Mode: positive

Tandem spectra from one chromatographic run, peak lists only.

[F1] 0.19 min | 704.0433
602.0225   16%,
622.0417   7%,
644.0098   100%,
645.0168   18%,
685.9743   4%,
689.9969   4%

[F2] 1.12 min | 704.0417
602.0250   17%,
622.0391   8%,
644.0110   100%,
645.0129   25%,
646.0182   5%,
685.9814   5%

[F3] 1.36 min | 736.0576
115.0368   4%,
131.0026   25%,
149.0103   5%,
377.0252   14%,
602.0227   7%,
622.0275   52%,
623.0201   5%,
644.0126   100%,
645.0082   13%

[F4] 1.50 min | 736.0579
115.0348   7%,
131.0012   26%,
149.0119   18%,
377.0159   6%,
602.0148   10%,
622.0280   43%,
623.0335   4%,
644.0113   100%,
645.0170   11%

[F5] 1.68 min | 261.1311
112.9938   2%,
131.0025   12%,
149.0119   12%,
191.0313   2%,
261.1310   100%

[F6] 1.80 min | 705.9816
88.0766   4%,
602.0258   19%,
622.0330   6%,
644.0121   100%,
645.0167   15%,
705.9824   29%

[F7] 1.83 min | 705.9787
602.0255   16%,
622.0292   5%,
644.0092   100%,
645.0193   17%,
685.9821   6%,
705.9768   33%

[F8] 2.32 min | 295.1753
84.0824   5%,
116.0727   6%,
119.0509   4%,
136.0759   19%,
145.0502   9%,
150.0779   4%,
151.0392   100%,
152.0423   9%,
164.0696   5%,
179.1097   5%,
202.1081   5%,
221.1290   7%,
222.1134   18%,
264.1368   4%

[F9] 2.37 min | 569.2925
86.0977   6%,
164.1070   16%,
186.1123   5%,
196.1340   24%,
210.1138   9%,
230.1396   9%,
245.1863   13%,
277.1924   7%,
323.1966   100%,
324.1991   21%,
353.2080   18%,
371.2201   17%,
389.2268   10%,
533.2708   8%

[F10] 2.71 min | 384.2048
87.0450   3%,
89.0593   12%,
124.0830   2%,
133.0849   12%,
137.0625   2%,
147.0447   4%,
177.1115   4%,
233.0707   2%,
243.1222   2%,
260.1288   2%,
287.1458   2%,
381.6964   3%,
382.1933   3%,
384.2031   100%

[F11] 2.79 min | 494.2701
89.0607   3%,
133.0861   2%,
147.0437   1%,
151.0391   1%,
177.1107   1%,
180.1015   1%,
233.0676   1%,
277.0923   1%,
397.1782   1%,
491.2611   2%,
491.7598   2%,
492.2618   3%,
492.7617   1%,
494.2692   100%

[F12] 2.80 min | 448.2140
136.0774   14%,
147.0444   63%,
151.0392   18%,
207.1508   10%,
236.1080   71%,
237.1131   17%,
264.1408   100%,
265.1422   20%,
269.1058   43%,
270.1099   19%,
298.1429   10%,
353.1869   50%,
354.1889   13%,
448.2151   90%
